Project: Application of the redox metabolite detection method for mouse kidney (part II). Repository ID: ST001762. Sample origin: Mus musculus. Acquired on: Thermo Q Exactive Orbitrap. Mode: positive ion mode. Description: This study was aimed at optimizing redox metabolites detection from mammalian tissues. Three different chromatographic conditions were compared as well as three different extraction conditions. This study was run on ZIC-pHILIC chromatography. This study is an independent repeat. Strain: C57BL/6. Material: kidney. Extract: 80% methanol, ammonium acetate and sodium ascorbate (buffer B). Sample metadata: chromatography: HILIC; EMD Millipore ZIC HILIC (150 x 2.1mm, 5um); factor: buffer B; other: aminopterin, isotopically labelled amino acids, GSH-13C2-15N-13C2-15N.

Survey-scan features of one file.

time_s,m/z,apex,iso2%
269,286.212,4.0e4,-
269,360.977,4.0e4,-
270,277.049,2.7e5,-
270,119.035,6.8e4,-
270,185.117,5.2e4,-
270,126.019,5.0e4,-
270,460.269,4.5e4,-
270,240.170,4.0e4,-
271,137.059,2.1e5,-
271,191.066,1.1e5,-
271,424.363,3.9e4,-
273,203.103,1.2e5,-
273,142.123,5.6e4,-
273,371.101,5.1e4,-
273,189.149,4.1e4,-
274,199.071,3.0e5,-
274,532.385,7.6e4,-
274,295.059,7.5e4,-
274,260.149,4.7e4,-
274,446.121,4.4e4,-
276,182.030,1.5e5,-
276,167.045,4.9e4,-
276,89.107,4.2e4,-
276,344.207,4.1e4,-
277,285.051,1.9e5,-
277,210.134,5.3e4,-
277,163.112,3.7e4,-
279,186.076,1.3e5,-
279,239.064,9.3e4,-
279,169.170,3.9e4,-
280,416.111,4.0e5,-
280,192.087,2.4e5,-
280,178.053,7.5e4,-
280,346.222,6.7e4,-
280,250.012,5.9e4,-
280,212.164,5.3e4,-
280,376.060,4.9e4,-
280,177.055,3.9e4,-
282,142.032,5.8e4,-
282,156.065,5.7e4,-
282,153.127,5.0e4,-
282,246.170,4.4e4,-
282,244.933,4.3e4,-
282,186.185,3.8e4,-
283,146.081,8.9e4,-
283,234.185,6.5e4,-
283,138.055,6.0e4,-
283,128.071,4.3e4,-
285,227.125,1.9e5,-
285,418.107,1.2e5,-
285,285.156,9.0e4,-
285,438.093,8.2e4,-
285,317.149,7.7e4,-
285,115.063,6.9e4,-
285,211.169,6.2e4,-
285,449.367,4.7e4,-
285,237.169,4.2e4,-
285,324.217,4.0e4,-
286,136.048,1.2e5,-
286,361.139,8.7e4,-
286,339.141,7.5e4,-
286,232.129,6.0e4,-
286,228.030,5.7e4,-
286,248.014,5.3e4,-
286,251.047,5.1e4,-
286,248.064,4.9e4,-
286,185.117,4.6e4,-
286,362.209,4.5e4,-
286,181.122,3.7e4,-
288,183.138,4.7e4,-
289,129.066,1.9e5,-
289,255.145,8.9e4,-
289,155.045,6.7e4,-
289,758.222,5.0e4,-
289,254.175,4.6e4,-
289,230.175,3.6e4,-
291,226.082,2.8e5,-
291,146.118,2.8e5,-
291,241.154,2.6e5,-
291,242.066,2.3e5,-
291,266.025,6.2e4,-
291,417.040,6.1e4,-
291,217.191,5.8e4,-
291,403.306,4.5e4,-
292,298.114,1.9e5,-
292,267.059,1.8e5,-
292,149.060,1.1e5,-
292,181.053,8.7e4,-
292,305.015,6.3e4,-
292,283.033,6.2e4,-
292,131.049,5.7e4,-
292,460.269,4.1e4,-
294,227.102,5.0e4,-
294,91.054,4.8e4,-
294,229.236,3.7e4,-
295,175.110,3.9e5,-
295,318.191,1.4e5,-
295,250.051,1.1e5,-
295,128.101,9.0e4,-
295,210.050,7.6e4,-
